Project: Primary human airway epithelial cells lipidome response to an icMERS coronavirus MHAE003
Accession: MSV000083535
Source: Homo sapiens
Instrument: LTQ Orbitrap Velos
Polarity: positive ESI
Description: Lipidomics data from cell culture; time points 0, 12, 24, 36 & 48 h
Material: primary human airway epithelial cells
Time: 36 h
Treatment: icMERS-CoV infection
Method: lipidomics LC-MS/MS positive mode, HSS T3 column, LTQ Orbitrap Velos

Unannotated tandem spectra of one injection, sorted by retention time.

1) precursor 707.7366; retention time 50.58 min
mass: 184.0730 354.3721 355.3766 185.0766 186.0770 273.7071 378.3352 645.5474 383.4439 378.3640 548.0416
int: 1.000 0.204 0.178 0.061 0.049 0.012 0.012 0.012 0.011 0.011 0.010

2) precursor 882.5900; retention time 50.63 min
mass: 577.7324 864.9502 770.9305 769.8362 824.8523 850.8030 603.8269 696.9386 864.0793 684.4180 865.8945 743.9790 874.5420 807.0984 287.1759 846.9502 822.9070 622.7111 557.6915 528.5471 559.9203 659.0868 819.8806 627.8547 602.7988 601.9611 847.7260 811.1578 460.7377 794.8486 823.9197 326.6971 475.5822 839.2212 575.7625 849.1071
int: 1.000 0.232 0.175 0.124 0.111 0.103 0.095 0.072 0.064 0.052 0.052 0.051 0.042 0.041 0.041 0.040 0.038 0.035 0.035 0.034 0.034 0.033 0.033 0.031 0.031 0.031 0.031 0.031 0.030 0.029 0.028 0.028 0.027 0.027 0.027 0.027

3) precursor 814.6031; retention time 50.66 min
mass: 629.7411 184.1442 796.8217 756.6566 628.8061 627.7682 673.8521 782.7809 227.2737 755.0460 797.7050 758.8280 630.8778 702.8920 738.7205 701.8450 603.7540 729.6829 709.5874 672.7446 784.8397 519.7524 461.4348 766.8654 604.7355 710.5859 712.2433 769.8938 185.0163 511.0816 695.7697 805.7057 671.8655 531.7243 751.7129 477.4962
int: 1.000 0.413 0.373 0.323 0.179 0.104 0.104 0.094 0.067 0.061 0.042 0.036 0.035 0.035 0.033 0.033 0.031 0.030 0.030 0.029 0.027 0.026 0.025 0.025 0.022 0.021 0.021 0.020 0.018 0.018 0.018 0.016 0.015 0.015 0.015 0.015

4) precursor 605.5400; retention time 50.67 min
mass: 587.7562 530.7401 549.5754 531.6738 267.3223 548.7355 135.1791 586.9852 588.6955 163.2086 493.5388 529.8443
int: 1.000 0.702 0.669 0.580 0.479 0.247 0.200 0.177 0.155 0.137 0.127 0.124

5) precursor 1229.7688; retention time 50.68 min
mass: 1212.3687 1088.0956 1044.6185 1195.3486 1117.3560 1200.3717 1105.1735 1128.6699 617.7985 1091.1393 1198.2749 857.9608 978.1420 1130.1619 749.7355 767.5731 1075.3927 635.2062 1043.2225 659.7285 553.6226 517.5769 980.0709 976.0664 918.6285 1118.3334 628.7077 782.8905 730.7603 1221.8687 979.4216 1040.8574 864.9077 670.7000 731.8981 248.8668
int: 1.000 0.921 0.895 0.694 0.688 0.665 0.553 0.514 0.504 0.468 0.408 0.407 0.390 0.371 0.356 0.351 0.342 0.333 0.324 0.319 0.309 0.300 0.299 0.280 0.274 0.273 0.259 0.255 0.254 0.238 0.234 0.231 0.223 0.222 0.219 0.219

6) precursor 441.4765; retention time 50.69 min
mass: 231.1739 273.2213 327.3805 423.4035 175.1115 189.1276 203.1426 142.0864 326.3778 149.0593 135.0808 111.0443 201.1268 95.0854 106.9197 203.1162 189.1633 174.0418 321.2054 93.1169 341.6691 215.1294 172.0489 179.8784 157.0517 183.8180 183.8276
int: 1.000 0.790 0.450 0.440 0.276 0.224 0.221 0.188 0.097 0.095 0.088 0.080 0.066 0.059 0.057 0.055 0.055 0.053 0.052 0.052 0.048 0.048 0.048 0.046 0.044 0.042 0.042

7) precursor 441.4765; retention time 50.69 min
mass: 231.2378 423.5090 273.2950 424.4482 315.1568 283.2961 357.2748 395.6516 381.4691 405.3993 269.3006 411.6689 422.5156 413.4978 217.0916 232.2108 287.3082 343.2383 111.1070 396.6829 129.1137 303.3772 175.1158 259.2933 399.4612 409.8146 233.1749 205.1194 406.3224 177.1861 213.2310 433.1268
int: 1.000 0.917 0.680 0.174 0.102 0.079 0.078 0.073 0.063 0.058 0.056 0.052 0.051 0.046 0.046 0.041 0.040 0.035 0.033 0.029 0.028 0.027 0.026 0.026 0.023 0.021 0.020 0.020 0.020 0.019 0.017 0.017

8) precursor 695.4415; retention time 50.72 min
mass: 583.3176 639.3799 471.1927 527.2548 695.4415 347.1770 237.1482 184.0732 181.0856 153.0909 415.1304 509.2440 403.2399 481.2496 453.1809 291.1140 565.3087 321.0892 345.1613 185.0766 377.1517 537.3139 403.1671 209.1534 363.1720 621.3666 186.0777 441.2904 401.2269 539.3289 469.2126 385.2301 219.1373 483.2660
int: 1.000 0.935 0.444 0.339 0.191 0.135 0.107 0.087 0.070 0.054 0.052 0.046 0.041 0.033 0.029 0.029 0.027 0.026 0.026 0.024 0.022 0.021 0.021 0.020 0.018 0.015 0.015 0.015 0.013 0.013 0.012 0.012 0.011 0.010

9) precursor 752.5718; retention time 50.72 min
mass: 184.0731 146.9816 569.4533 547.4714 693.4451 124.9997 104.1071
int: 1.000 0.154 0.147 0.063 0.034 0.017 0.012

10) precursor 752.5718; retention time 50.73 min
mass: 693.6528 184.1497 569.6608 184.8425 694.6512 706.7378 734.8555 390.4562
int: 1.000 0.241 0.191 0.031 0.026 0.023 0.016 0.014

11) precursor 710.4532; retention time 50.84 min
mass: 184.0730 647.4203 569.4529 185.0771 164.0085 547.4736 120.9659 100.1120 283.0724 416.2605 700.2521 98.0153 293.7703 563.8005 581.0864 122.9325 297.9252 300.7421 579.3978 344.1123 374.3430 439.4872
int: 1.000 0.361 0.266 0.177 0.155 0.147 0.115 0.080 0.065 0.065 0.064 0.064 0.060 0.060 0.059 0.059 0.058 0.057 0.055 0.055 0.054 0.050

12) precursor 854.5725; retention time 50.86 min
mass: 836.9983 837.8224 796.8373 184.1527 575.7375 794.9042 741.9623 820.9520 695.7788 742.9221 823.0919 795.7183 749.8109 836.1895 649.6748 494.6770 756.4753 669.8008 827.8856 809.9481 586.6093 723.7228 527.7739 818.9790 605.8997 639.7781 549.5410 715.9650 562.6067 585.8071 581.5699 627.0417 588.7607 308.0039 786.0682 791.9242
int: 1.000 0.604 0.439 0.335 0.238 0.227 0.223 0.214 0.208 0.196 0.153 0.143 0.128 0.127 0.125 0.110 0.108 0.107 0.100 0.090 0.087 0.085 0.081 0.081 0.078 0.076 0.067 0.066 0.065 0.062 0.062 0.060 0.060 0.059 0.058 0.056

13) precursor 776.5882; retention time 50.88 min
mass: 184.1682 717.6917 718.8600 758.8966 591.7521 758.0635 390.4713 663.6965 577.8087 759.8280 635.8561 716.8807 593.8259 731.8683 664.7638 700.7819 592.6471 731.2574 185.1111 716.0315 689.6487 589.8292 510.4516 695.7971 590.9617 719.7998 582.7880 713.7971 523.6394 506.8344 741.7560 744.8508 186.0676 645.8364 529.1245 757.2448
int: 1.000 0.589 0.437 0.428 0.330 0.181 0.177 0.148 0.131 0.119 0.100 0.085 0.069 0.067 0.065 0.059 0.054 0.052 0.050 0.044 0.042 0.041 0.041 0.039 0.039 0.037 0.036 0.033 0.032 0.032 0.030 0.030 0.030 0.029 0.029 0.028

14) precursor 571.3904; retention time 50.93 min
mass: 515.5355 553.6964 552.7164 514.6093 554.5698 516.5756 513.6533 508.7156 496.8481 526.6944 535.6700 534.7049 471.6598 459.4535 525.6038 495.4629 511.6900 512.5478 412.6918 484.0668 543.5549 441.6646 490.7943 386.6509 407.4018 482.6534 487.5258 472.7101 537.5677 527.6676 563.0046 524.7209
int: 1.000 0.716 0.552 0.108 0.107 0.059 0.059 0.058 0.043 0.041 0.039 0.033 0.033 0.031 0.029 0.029 0.026 0.026 0.026 0.021 0.019 0.018 0.017 0.017 0.017 0.017 0.016 0.016 0.015 0.014 0.014 0.014

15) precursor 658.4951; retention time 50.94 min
mass: 626.6953 640.7513 627.7623 639.7938 641.7781 546.5708 294.3134 571.4222 600.7068 459.5110 613.7532 602.6637 601.7968 322.3409 623.7330 599.8040 545.7303 598.6985 495.6700 556.6315 633.4041 320.3102 622.9396 595.7256 621.8105 583.8137 516.7219 487.5733 348.3620 582.8564 555.7304 612.8271 628.7557 523.8520 429.6992 594.7945
int: 1.000 0.678 0.673 0.236 0.236 0.221 0.193 0.160 0.147 0.120 0.083 0.073 0.072 0.069 0.063 0.063 0.060 0.058 0.055 0.052 0.049 0.048 0.046 0.044 0.036 0.036 0.034 0.032 0.031 0.031 0.029 0.029 0.028 0.027 0.027 0.026

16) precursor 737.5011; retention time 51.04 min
mass: 679.7351 552.6086 639.6372 719.8082 184.0474 679.0249 681.6064 718.8790 691.6609 647.6981 674.5623 677.9379 720.8011 705.6639 596.7423 625.7900 677.2383 623.7432 701.7080 692.6882 529.6292 624.7707 707.8082 553.6700 663.7749 605.7084 483.4449 690.8331 537.1721 648.4805 531.7999 710.7423 453.4688 435.4458 527.5642 636.7891
int: 1.000 0.841 0.308 0.300 0.213 0.168 0.150 0.148 0.120 0.104 0.090 0.083 0.082 0.080 0.080 0.073 0.065 0.065 0.064 0.060 0.056 0.052 0.051 0.051 0.050 0.044 0.043 0.042 0.037 0.036 0.036 0.035 0.035 0.034 0.033 0.033

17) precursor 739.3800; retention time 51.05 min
mass: 722.5867 648.6727 721.7725 693.7911 647.7031 720.6395 598.7339 475.5107 680.7411 681.7827 641.8024 649.7323 723.6139 679.8660 184.1577
int: 1.000 0.467 0.108 0.066 0.044 0.030 0.029 0.026 0.019 0.018 0.016 0.015 0.012 0.010 0.010

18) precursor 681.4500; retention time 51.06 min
mass: 607.3812 551.3187 663.4431 550.3160 606.3768 495.2571 494.2553 497.2720 264.2688 553.3326 549.3063 265.2725 496.2653 493.2439 605.3805 106.9202 360.9453 487.9306 609.3921 194.9661 363.1200 295.7137 615.1799 396.8587 458.0385 427.8856 135.1702 123.0199
int: 1.000 0.771 0.489 0.341 0.203 0.145 0.087 0.086 0.082 0.073 0.059 0.053 0.037 0.024 0.024 0.017 0.016 0.015 0.015 0.015 0.015 0.014 0.014 0.014 0.014 0.013 0.013 0.012

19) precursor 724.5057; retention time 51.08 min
mass: 605.3753 661.4378 549.3123 679.4482 551.3284 607.3906 495.2648 493.2514 623.3832 184.0732 368.3518 567.3223
int: 1.000 0.938 0.425 0.093 0.084 0.056 0.050 0.043 0.034 0.029 0.028 0.010

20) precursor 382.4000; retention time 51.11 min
mass: 327.1345 328.1819 339.2994 363.6946 111.0877 341.3750 352.6740 172.0117 255.7139 298.7118 297.3207 313.3647 194.0307
int: 1.000 0.107 0.057 0.056 0.042 0.039 0.026 0.025 0.024 0.023 0.021 0.021 0.016

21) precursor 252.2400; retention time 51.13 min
mass: 153.1863 138.1660 180.8573 138.9182 196.2438
int: 1.000 0.878 0.418 0.052 0.033

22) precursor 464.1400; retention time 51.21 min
mass: 361.0254 343.0148 431.0861 149.0444 359.0276 360.0306 109.1013 341.0122 167.0549 339.3087 262.0367 213.2620 383.1475 110.8563 410.8748 216.0912
int: 1.000 0.419 0.389 0.246 0.201 0.119 0.112 0.091 0.072 0.059 0.052 0.051 0.049 0.047 0.044 0.043

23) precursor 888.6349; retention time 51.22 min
mass: 211.2343 603.8118 871.9574 629.7885 758.8037 858.0496 831.8147 776.9408 679.6500 211.9021 870.9226 697.7085 757.7677 627.8049 844.7921 777.9164 830.9128 815.9331 873.0269 628.8943 760.3284 607.5608 287.2100 622.6057 285.2169 756.7345 770.0587 576.7089 797.5558 643.9458 704.9380 801.4717 560.4426 746.7163 269.1301 283.1657
int: 1.000 0.640 0.575 0.505 0.415 0.323 0.214 0.190 0.181 0.176 0.169 0.165 0.162 0.159 0.147 0.144 0.143 0.133 0.132 0.128 0.124 0.117 0.112 0.105 0.095 0.093 0.089 0.086 0.082 0.080 0.078 0.078 0.075 0.074 0.074 0.073

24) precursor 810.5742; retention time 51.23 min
mass: 207.9979 184.0732 603.5345 120.9661 625.5165 110.0212 265.2526 441.2375 95.0856 135.1168 121.1009 109.1011 185.0764 97.1012 643.5268
int: 1.000 0.273 0.261 0.166 0.107 0.043 0.036 0.027 0.025 0.018 0.016 0.015 0.012 0.012 0.011

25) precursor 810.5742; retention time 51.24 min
mass: 723.7087 625.6948 603.7153 208.0328 712.7649 669.7170 792.8241 643.8469 184.1172 793.8143 623.6315 652.6608 454.4017 346.2803 528.5146 651.6938 668.7990 764.8323 622.6062 208.7682 680.6951 546.5245 604.6641 724.6218 539.5606 679.7555 649.6213 681.7637 625.0038 752.7329 751.7098 791.9297 698.8026 650.8002 626.8198 596.6841
int: 1.000 0.799 0.780 0.585 0.406 0.209 0.125 0.103 0.099 0.084 0.058 0.055 0.053 0.052 0.051 0.046 0.046 0.039 0.038 0.033 0.028 0.027 0.026 0.023 0.022 0.021 0.021 0.021 0.021 0.020 0.019 0.019 0.016 0.016 0.016 0.015

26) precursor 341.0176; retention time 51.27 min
mass: 325.2424 326.2556 322.7965 253.2247 327.3819 267.3088 133.1189
int: 1.000 0.066 0.054 0.043 0.039 0.038 0.027

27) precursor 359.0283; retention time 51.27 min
mass: 324.9820 191.1809 95.0860 312.3246 121.1017 97.1011 161.1304 333.7207 305.7727
int: 1.000 0.753 0.661 0.641 0.630 0.619 0.582 0.554 0.525

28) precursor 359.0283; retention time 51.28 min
mass: 299.3560 247.2393 317.2416 327.2737 217.1669 149.1469 207.1837 110.9921 346.4038 215.2065 301.3215 153.1219 343.3159
int: 1.000 0.726 0.726 0.487 0.476 0.307 0.292 0.269 0.257 0.249 0.241 0.211 0.201

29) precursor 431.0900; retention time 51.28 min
mass: 361.0257 343.0154 149.0448 359.0285 201.1271 202.1305 360.0291 167.0553 151.0416 431.0859 342.0177 341.0180 326.9842 150.0440 225.0425 227.0394 169.0519 98.9841 344.9943 173.0958 220.1417 244.1781 219.1379 168.0549 174.0986 226.0427
int: 1.000 0.417 0.288 0.176 0.161 0.159 0.149 0.106 0.099 0.076 0.067 0.063 0.046 0.045 0.042 0.039 0.038 0.029 0.026 0.025 0.018 0.015 0.014 0.012 0.012 0.011

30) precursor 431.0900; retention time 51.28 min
mass: 343.1605 341.1529 342.1497 360.9948 201.2371 321.0960
int: 1.000 0.165 0.147 0.044 0.027 0.011

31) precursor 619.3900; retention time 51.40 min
mass: 507.2657 563.3278 619.3910 451.2028 357.1617
int: 1.000 0.685 0.172 0.047 0.011

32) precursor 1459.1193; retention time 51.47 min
mass: 939.8658 756.7687 703.7665 770.8008 717.8585 704.4199 859.9575 685.9009 938.6980 886.9817 940.9849 1400.4509 757.8867 880.9036
int: 1.000 0.795 0.509 0.097 0.029 0.021 0.020 0.019 0.019 0.017 0.016 0.015 0.013 0.011

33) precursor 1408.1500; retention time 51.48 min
mass: 704.8082 703.8137 887.9158 886.9012 705.7902 888.9141 718.8367 717.8842 686.8380 685.8203 719.8815 367.3204 807.9877 885.4420 806.9989
int: 1.000 0.843 0.745 0.542 0.253 0.225 0.044 0.029 0.023 0.022 0.014 0.013 0.012 0.012 0.011

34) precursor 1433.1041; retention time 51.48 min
mass: 913.8276 730.7698 703.8022 744.7672 729.9424 685.8740 717.8495 854.8651 833.9832 731.5468 912.4087 887.0070 704.8904 1374.4149
int: 1.000 0.706 0.573 0.082 0.021 0.020 0.017 0.015 0.013 0.013 0.012 0.011 0.011 0.010

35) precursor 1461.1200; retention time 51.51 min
mass: 940.8903 757.7994 939.8818 756.8036 704.8004 703.8112 941.8619 758.7704 730.7934 705.8157 771.8167 770.8459 731.7648 718.8655 888.0022 861.0087 686.8313 717.8809 772.8108 1401.4049 685.8904
int: 1.000 0.698 0.634 0.523 0.431 0.422 0.268 0.172 0.096 0.087 0.085 0.065 0.038 0.022 0.022 0.020 0.020 0.018 0.018 0.016 0.012

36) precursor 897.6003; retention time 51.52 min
mass: 756.7694 879.9170 785.9586 780.8693 490.6717 577.9744 758.9159 837.3635 703.8257 839.8969 714.8918 600.8865 596.4083 336.2321 811.5709 888.4307 283.1669 561.8730 869.1646 749.9121 863.8894 743.1823 425.2612 784.9822 670.8325 284.3226 821.3019 850.0884 798.7761 578.9839 704.8116 770.0464 724.1431 807.5498 822.0460 363.3654
int: 1.000 0.945 0.431 0.426 0.371 0.354 0.350 0.287 0.246 0.229 0.204 0.198 0.189 0.188 0.168 0.161 0.149 0.144 0.143 0.140 0.128 0.127 0.123 0.114 0.114 0.111 0.111 0.110 0.110 0.106 0.105 0.105 0.102 0.101 0.097 0.095

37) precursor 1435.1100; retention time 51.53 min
mass: 914.8807 731.7854 913.8593 730.7982 704.8191 703.8146 915.8799 732.7695 705.8064 745.8015 744.8000 718.9104 717.9672 686.7942 685.8981 916.8771 1376.5723 835.0037 855.7881 887.8164 746.8297 1375.5443 886.9493 1416.6111
int: 1.000 0.727 0.661 0.569 0.506 0.471 0.309 0.185 0.127 0.060 0.046 0.032 0.030 0.021 0.018 0.018 0.017 0.016 0.016 0.016 0.015 0.014 0.010 0.010

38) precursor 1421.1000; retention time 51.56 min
mass: 901.8568 718.7461 703.8041 732.8113 719.4120 902.8186 886.8976 685.8527 821.9373 717.3588 704.7454 803.9332 731.8683 899.8469 1362.4330
int: 1.000 0.766 0.526 0.085 0.029 0.023 0.020 0.019 0.015 0.013 0.012 0.011 0.010 0.010 0.010

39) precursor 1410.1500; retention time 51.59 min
mass: 184.0733 185.0771 186.0776 124.9999 98.9846 187.0814 104.1075
int: 1.000 0.214 0.111 0.054 0.014 0.010 0.010

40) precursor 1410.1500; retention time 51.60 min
mass: 705.7913 704.8173 888.8978 889.8944 887.9042 706.7873 703.7828 886.8607 890.9042 707.8138 719.8156 718.8665 686.9185 687.9213 720.9068 808.9773 717.7216 1391.5555 809.9495 1350.5083 807.6969
int: 1.000 0.888 0.806 0.578 0.514 0.454 0.385 0.135 0.111 0.097 0.050 0.033 0.028 0.026 0.022 0.012 0.012 0.012 0.011 0.011 0.011
